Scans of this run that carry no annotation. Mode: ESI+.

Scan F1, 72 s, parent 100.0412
dominant	58.9980, 82.0136, 77.0082
intermediate	95.0188
minor	58.9536

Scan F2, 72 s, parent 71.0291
dominant	59.5213, 71.0291, 68.5264
intermediate	58.9980, 60.0216
minor	69.0269, 50.5160, 62.0237, 59.9988

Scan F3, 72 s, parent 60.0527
dominant	60.0527
minor	51.8991, 54.0056

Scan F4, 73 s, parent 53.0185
dominant	51.0233

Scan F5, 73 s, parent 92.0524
dominant	71.0290, 80.0343, 72.0278, 81.0330
minor	92.0521, 62.0236, 58.9980, 82.0136, 73.9374, 77.0083, 56.9649, 89.0399, 69.0272, 59.9808

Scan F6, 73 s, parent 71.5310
dominant	59.5213, 68.5264
intermediate	58.9980, 60.0216, 60.5200, 71.5296, 69.0268, 69.5252
minor	60.9955, 59.9988, 50.5160, 62.0237, 55.0545

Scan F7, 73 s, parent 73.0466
dominant	55.0545
intermediate	59.5213
minor	68.5265, 71.0291, 53.0390

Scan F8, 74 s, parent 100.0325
dominant	82.0137, 58.9980, 77.0082
minor	95.0188, 58.9534

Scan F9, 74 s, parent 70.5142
dominant	59.5213, 68.5264, 56.9650
intermediate	58.9980
minor	67.5099, 50.5160, 62.0238

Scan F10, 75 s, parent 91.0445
dominant	71.0291, 72.9370, 80.0342
intermediate	73.0468, 56.9650
minor	77.0082, 62.9899, 62.0237, 65.0387, 61.0105, 89.0394, 62.9318, 81.0002

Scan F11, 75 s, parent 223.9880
dominant	218.9832, 199.0441, 156.9972
intermediate	139.9819, 201.0601, 197.0286, 116.9660, 159.0128, 190.9883
minor	142.9815, 182.0288, 200.9722, 185.0283, 183.0126

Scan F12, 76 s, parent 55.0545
dominant	55.0545, 53.0389
intermediate	53.0025
minor	51.0232

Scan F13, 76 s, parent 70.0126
dominant	56.9650
intermediate	67.5099
minor	58.5048

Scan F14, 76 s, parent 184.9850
dominant	174.9847, 157.0343, 156.9747, 126.0912
intermediate	164.9915, 130.1250, 89.9210, 55.9009

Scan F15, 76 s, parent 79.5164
dominant	56.9650, 71.0291
intermediate	76.5151, 59.5213, 68.5264, 67.5099
minor	53.0025, 58.9980, 60.9866, 50.5161, 53.0389, 58.5048, 77.0128, 60.9957

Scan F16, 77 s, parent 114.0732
dominant	72.9371, 90.9475
intermediate	108.9581, 91.0572
minor	73.0467, 72.0807

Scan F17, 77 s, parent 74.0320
dominant	56.0578, 59.5213, 71.0291, 68.5264
intermediate	60.0216, 72.0277, 71.5295, 60.5201, 69.0267
minor	58.9981, 69.5252, 50.5161, 57.0337, 54.0423

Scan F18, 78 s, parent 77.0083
dominant	56.9650, 77.0083, 58.9980
intermediate	58.9535
minor	61.0398, 67.5100, 59.0494, 51.0232, 68.0074, 68.2222, 71.5082, 58.8780, 59.1462, 52.5760

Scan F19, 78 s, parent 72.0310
dominant	60.5200, 72.0278, 69.5252, 60.0216, 55.0545, 69.0268
intermediate	60.9955, 57.0576, 59.9987, 59.5213
minor	68.5265, 51.5148, 58.9979, 60.9578

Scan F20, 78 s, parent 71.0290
dominant	59.5213, 71.0291, 68.5264
intermediate	58.9980
minor	69.0268, 60.0216, 50.5161, 59.9987, 62.0237

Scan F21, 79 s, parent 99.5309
dominant	82.0136, 58.9980, 77.0082
intermediate	95.0188, 97.0075
minor	58.9535, 56.9650, 57.9351

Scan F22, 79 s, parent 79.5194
dominant	56.9650, 71.0290
intermediate	59.5213, 67.5099, 76.5151, 68.5264, 53.0025
minor	58.9980, 77.0082, 53.0388, 60.9866, 58.5047, 62.0237, 50.5161

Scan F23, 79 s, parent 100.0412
dominant	58.9980, 82.0136, 77.0082
intermediate	95.0187
minor	58.9535, 57.9351

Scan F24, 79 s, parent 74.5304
dominant	56.9650, 56.0578
minor	60.5200, 69.5252, 71.5296, 57.0337, 72.9371, 72.0277, 62.9898, 60.0217, 69.0269, 54.0422, 55.0544, 59.5212

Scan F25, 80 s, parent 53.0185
dominant	51.0233, 50.0154

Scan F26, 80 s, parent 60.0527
dominant	60.0527, 60.0809, 60.0446
minor	59.9610, 59.9986

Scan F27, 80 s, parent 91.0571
dominant	91.0579, 72.9371, 73.0467
intermediate	62.9818, 71.0290, 80.0342
minor	79.0210

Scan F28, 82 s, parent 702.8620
dominant	226.9509
intermediate	362.9253, 158.9637
minor	90.9761, 294.9382, 430.9126

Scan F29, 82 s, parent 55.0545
dominant	55.0545, 53.0389
intermediate	53.0025
minor	51.0233, 52.2069

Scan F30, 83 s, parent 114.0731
dominant	72.9371, 90.9476, 91.0572
intermediate	108.9583
minor	73.0467, 72.0807, 86.0708, 76.0953

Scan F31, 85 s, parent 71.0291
dominant	71.0291, 59.5213, 68.5264
intermediate	58.9980, 60.0218
minor	69.0269, 62.3052, 54.1358, 65.2253, 60.0934

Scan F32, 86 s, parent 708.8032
dominant	232.8962, 242.9249, 226.9510, 122.9243
intermediate	368.8711, 96.9215, 258.8988, 216.9228, 106.9503, 378.9000, 174.9376
minor	436.8575, 352.8975, 300.8849

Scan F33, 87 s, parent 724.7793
dominant	248.8699, 232.8962, 112.8955, 242.9248, 258.8988, 122.9243
intermediate	384.8439, 368.8703, 96.9215, 106.9503, 226.9508, 174.9377
minor	190.9117, 436.8570

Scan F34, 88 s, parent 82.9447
dominant	82.9448
intermediate	71.0292, 80.0342
minor	51.0222, 50.9250

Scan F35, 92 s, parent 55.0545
dominant	55.0545, 53.0389
intermediate	53.0025
minor	51.0232

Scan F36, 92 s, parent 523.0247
dominant	307.0062, 239.0133
intermediate	241.0293, 221.0023, 104.9922
minor	164.9205, 356.9807, 296.9576, 395.8354, 254.9768, 266.9477, 411.7543, 83.9348

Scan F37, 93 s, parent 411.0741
dominant	291.0190, 217.0161, 309.0299, 277.0400, 235.0290, 351.0399
intermediate	161.0293, 217.0353, 295.0515, 143.0186, 259.0288, 199.0210
minor	175.0086, 249.0090

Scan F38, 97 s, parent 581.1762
dominant	279.0555, 387.1336, 339.0766, 265.0763
minor	277.0765, 399.0982, 381.0864, 309.0658, 297.0661, 223.0660, 319.0695

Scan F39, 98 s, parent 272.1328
dominant	226.1181, 90.0550, 182.0282, 268.9978, 170.0282
intermediate	100.0163

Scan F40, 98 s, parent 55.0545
dominant	55.0545, 53.0389
intermediate	53.0025
minor	51.0232

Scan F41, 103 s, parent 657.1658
dominant	348.0604, 449.1069, 241.0489, 200.0225, 260.0435, 366.0698, 431.0962, 330.0492, 657.1645
intermediate	301.0702, 569.1489, 320.0645, 408.0794, 390.0693

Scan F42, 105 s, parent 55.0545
dominant	55.0545, 53.0389
intermediate	53.0025
minor	51.0234

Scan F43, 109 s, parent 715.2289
dominant	346.0974, 406.1303, 286.0764
intermediate	494.1345, 332.0818, 554.1553, 184.0451, 314.0711, 333.0658
minor	268.0656, 244.0658, 245.0500, 536.1443, 304.0875

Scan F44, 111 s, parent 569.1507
dominant	241.0488, 348.0594, 200.0225, 260.0433, 301.0699
intermediate	361.0907, 320.0644, 366.0695, 278.0540, 218.0332, 283.0598, 449.1074, 288.0384, 330.0493

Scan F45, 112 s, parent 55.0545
dominant	55.0545, 53.0389
intermediate	53.0025
minor	51.0232

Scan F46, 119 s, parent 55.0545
dominant	55.0545, 53.0389
intermediate	53.0025
minor	51.0232

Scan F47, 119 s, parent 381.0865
dominant	203.0397, 381.0862, 143.0187, 161.0293, 275.0605, 249.0450
intermediate	173.0293, 155.0185, 189.0240, 185.0292, 233.0500, 215.0399
minor	305.0710, 191.0397

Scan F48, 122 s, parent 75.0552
dominant	58.0289, 57.0337, 75.0552
minor	56.9650, 72.9370, 56.9424

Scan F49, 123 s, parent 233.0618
dominant	147.0135, 129.0030
intermediate	161.0292, 177.0241, 173.0292, 143.0187, 187.0448, 159.0135, 215.0397
minor	169.0342, 157.0343, 175.0448, 191.0396, 185.0292

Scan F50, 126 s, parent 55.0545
dominant	55.0545, 53.0389
intermediate	53.0025
minor	51.0232

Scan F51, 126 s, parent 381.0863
dominant	203.0396, 381.0861, 143.0187, 161.0292, 249.0447, 275.0602, 173.0292
intermediate	155.0182, 185.0288, 233.0499, 189.0239, 215.0394, 305.0701
minor	261.0443

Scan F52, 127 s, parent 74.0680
dominant	56.0578
intermediate	74.0680, 56.0498
minor	57.0337, 55.9345, 54.0423, 63.9893

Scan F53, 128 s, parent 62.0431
dominant	62.0432
minor	57.1335, 59.9733

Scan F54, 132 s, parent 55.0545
dominant	55.0545, 53.0389
intermediate	53.0025
minor	51.0231

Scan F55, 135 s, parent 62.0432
dominant	62.0432
minor	56.6221

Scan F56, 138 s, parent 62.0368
dominant	62.0369
minor	57.5514, 56.9100

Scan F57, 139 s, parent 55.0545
dominant	55.0545, 53.0389
intermediate	53.0025
minor	51.0232

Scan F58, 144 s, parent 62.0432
dominant	62.0432, 62.0368
intermediate	62.0320

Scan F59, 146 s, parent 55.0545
dominant	55.0545, 53.0389
intermediate	53.0025
minor	51.0232

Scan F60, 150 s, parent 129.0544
dominant	84.0807
minor	105.0032, 106.0039, 101.0250, 119.0299, 83.0491, 111.0438, 55.9346, 119.0364, 129.0544, 123.0136, 86.9926, 87.9931, 101.1073

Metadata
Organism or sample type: Homo sapiens
Sample: method: LC-MS/MS positive, data-dependent MS2 setting IE2; material: meconium
Data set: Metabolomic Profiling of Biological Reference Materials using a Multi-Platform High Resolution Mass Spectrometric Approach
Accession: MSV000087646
